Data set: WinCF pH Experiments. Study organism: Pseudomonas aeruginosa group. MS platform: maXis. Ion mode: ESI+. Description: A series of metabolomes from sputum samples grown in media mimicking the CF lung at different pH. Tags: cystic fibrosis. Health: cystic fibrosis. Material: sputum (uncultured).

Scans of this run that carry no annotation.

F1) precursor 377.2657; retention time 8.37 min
101.024[12]|105.034[24]|111.095[12]|124.087[11]|149.032[11]|173.923[11]|183.095[12]|184.073[11]|204.079[46]|206.091[15]|232.076[100]|233.078[22]|250.088[20]|250.120[11]

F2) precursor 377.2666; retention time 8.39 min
107.074[19]|111.071[11]|121.104[12]|151.080[11]|159.120[10]|179.192[13]|182.098[15]|204.083[26]|206.099[10]|207.087[12]|232.076[100]|233.080[17]|250.094[13]|357.285[13]

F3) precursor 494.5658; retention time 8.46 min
85.101[5]|86.101[6]|89.059[5]|104.106[5]|124.998[5]|132.103[5]|139.115[5]|151.046[5]|184.076[7]|242.288[7]|263.208[5]|283.179[6]|322.344[11]|494.565[100]

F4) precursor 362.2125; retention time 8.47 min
77.038[9]|85.939[10]|97.071[10]|105.033[58]|154.028[10]|177.071[12]|178.073[10]|178.894[11]|203.107[10]|204.082[72]|205.081[22]|232.078[100]|233.080[21]|250.085[24]

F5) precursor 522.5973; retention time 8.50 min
86.094[4]|118.087[4]|184.074[6]|195.061[4]|233.253[4]|339.169[4]|340.334[4]|348.362[16]|349.367[12]|366.375[4]|479.301[4]|520.381[6]|520.568[6]|522.598[100]

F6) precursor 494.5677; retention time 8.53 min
86.095[5]|132.104[5]|133.086[5]|140.066[5]|166.978[5]|184.073[6]|201.084[6]|203.110[6]|263.234[5]|270.316[7]|297.216[5]|322.350[7]|341.373[5]|494.568[100]

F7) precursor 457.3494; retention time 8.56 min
79.056[12]|86.095[13]|93.069[11]|139.111[12]|149.027[12]|157.086[11]|226.255[12]|232.080[13]|235.203[13]|331.261[12]|389.273[11]|454.500[12]|455.504[21]|457.352[100]

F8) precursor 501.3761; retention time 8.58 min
96.106[7]|107.088[6]|120.080[6]|121.066[18]|141.940[6]|152.025[6]|181.110[6]|190.125[5]|240.232[6]|251.111[6]|255.287[6]|275.121[6]|311.086[6]|501.377[100]

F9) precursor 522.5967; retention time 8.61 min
172.920[4]|184.072[6]|198.020[4]|201.168[4]|213.132[4]|230.175[4]|255.255[4]|266.294[4]|270.320[4]|272.256[4]|413.269[4]|455.732[4]|502.371[4]|522.598[100]

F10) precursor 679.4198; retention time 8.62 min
127.119[6]|163.113[8]|184.075[24]|256.259[6]|283.288[7]|294.317[7]|319.260[21]|321.242[13]|380.289[6]|425.219[6]|435.187[11]|529.303[8]|663.032[6]|679.421[100]

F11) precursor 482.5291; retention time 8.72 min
99.091[13]|111.085[13]|226.256[20]|230.246[14]|254.287[26]|255.282[17]|258.284[16]|282.323[24]|283.322[13]|449.435[13]|464.517[17]|465.522[16]|480.549[22]|482.534[100]

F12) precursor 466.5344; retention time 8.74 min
121.063[6]|121.102[7]|177.165[6]|185.061[6]|194.090[6]|240.261[6]|242.103[6]|242.249[6]|242.293[6]|342.302[8]|353.256[6]|378.782[6]|409.346[6]|466.538[100]

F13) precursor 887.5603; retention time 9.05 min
184.073[37]|280.285[18]|283.018[38]|327.027[15]|336.166[15]|341.305[58]|494.579[15]|504.365[16]|627.533[90]|628.448[17]|628.535[100]|630.677[16]|760.585[16]|883.729[20]

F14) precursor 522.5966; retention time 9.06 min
96.085[2]|116.084[2]|118.080[2]|145.072[2]|150.104[2]|184.072[3]|225.187[2]|226.277[2]|251.171[2]|270.316[3]|271.322[2]|275.180[2]|519.313[2]|522.597[100]

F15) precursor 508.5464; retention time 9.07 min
111.114[7]|175.112[6]|202.123[8]|248.130[7]|254.138[7]|254.288[7]|256.263[13]|266.137[6]|282.314[10]|284.300[9]|340.358[6]|493.545[8]|506.539[6]|508.546[100]

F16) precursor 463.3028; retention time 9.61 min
85.104[41]|95.092[54]|107.090[50]|111.093[48]|123.116[36]|132.106[38]|184.084[47]|214.259[38]|242.248[93]|242.285[50]|270.284[66]|283.214[38]|287.242[49]|463.302[100]

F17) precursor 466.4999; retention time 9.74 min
88.075[5]|110.069[4]|116.108[4]|215.223[4]|229.265[4]|230.232[4]|242.252[5]|242.284[6]|244.265[5]|270.276[6]|271.324[3]|287.148[4]|456.407[4]|466.500[100]

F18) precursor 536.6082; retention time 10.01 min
95.084[17]|99.117[16]|143.120[23]|152.088[17]|240.269[17]|271.286[23]|282.323[26]|284.294[35]|379.335[17]|392.247[20]|459.413[18]|522.524[18]|534.585[20]|536.611[100]

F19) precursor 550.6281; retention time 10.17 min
101.068[8]|189.159[8]|219.175[8]|265.271[10]|270.322[9]|282.317[13]|284.291[10]|311.261[8]|311.292[12]|479.322[10]|492.551[11]|548.562[15]|548.602[12]|550.623[100]

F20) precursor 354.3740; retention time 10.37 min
48.000[10]|102.090[15]|139.115[11]|144.138[12]|158.154[9]|184.073[20]|199.112[9]|200.196[9]|217.199[10]|284.296[41]|285.297[25]|305.254[10]|310.356[9]|354.374[100]

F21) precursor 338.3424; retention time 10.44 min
91.057[18]|109.102[17]|125.002[15]|137.094[14]|161.127[19]|174.064[15]|184.075[16]|224.123[14]|247.242[14]|250.116[14]|296.287[19]|309.181[16]|329.670[18]|338.342[100]

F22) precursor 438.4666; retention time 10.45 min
123.081[8]|125.105[7]|182.123[9]|191.105[10]|196.142[8]|214.220[13]|214.256[8]|215.098[8]|215.130[7]|221.086[8]|233.993[8]|349.229[8]|419.397[9]|438.466[100]

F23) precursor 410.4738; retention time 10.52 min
104.108[16]|108.088[15]|124.086[19]|126.074[17]|129.094[17]|137.134[17]|187.098[19]|237.112[16]|264.272[16]|265.276[16]|289.254[17]|323.992[17]|371.222[20]|410.469[100]

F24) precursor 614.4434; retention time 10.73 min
91.059[19]|124.091[17]|137.136[18]|176.081[15]|199.104[16]|204.085[15]|408.297[15]|543.251[16]|565.269[15]|571.201[16]|611.545[16]|612.410[15]|612.561[20]|614.439[100]

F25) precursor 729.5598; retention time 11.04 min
184.075[100]|307.302[14]|337.273[36]|338.277[10]|339.291[44]|362.286[12]|364.279[13]|391.279[11]|466.337[11]|496.335[12]|587.538[14]|588.549[21]|685.433[19]|686.438[21]

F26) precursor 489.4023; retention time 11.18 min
83.099[70]|93.073[73]|121.069[57]|125.085[58]|132.104[62]|156.143[57]|172.111[61]|189.121[56]|238.150[55]|242.281[57]|272.203[59]|445.243[56]|487.348[100]|487.405[73]

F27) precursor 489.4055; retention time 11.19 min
86.098[68]|124.086[100]|133.104[48]|179.075[50]|291.225[65]|362.220[48]|397.406[47]|445.252[56]|448.041[47]|486.508[66]|487.364[66]|487.410[77]|487.443[99]|487.497[58]

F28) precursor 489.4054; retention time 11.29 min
85.064[47]|86.098[57]|121.100[60]|123.116[48]|124.085[46]|153.092[46]|221.123[55]|235.239[59]|268.204[63]|274.194[51]|395.335[52]|445.391[56]|471.520[49]|487.409[100]

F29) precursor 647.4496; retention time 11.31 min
125.134[18]|151.075[16]|166.097[16]|190.122[15]|229.070[18]|246.118[15]|254.084[20]|263.137[17]|388.351[16]|405.194[19]|447.288[17]|535.322[19]|587.417[15]|647.446[100]

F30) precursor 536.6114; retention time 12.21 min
107.086[17]|109.106[16]|149.136[19]|165.164[17]|200.236[20]|226.250[17]|254.287[29]|279.227[16]|282.315[36]|350.307[19]|492.540[28]|494.532[27]|534.552[21]|536.613[100]
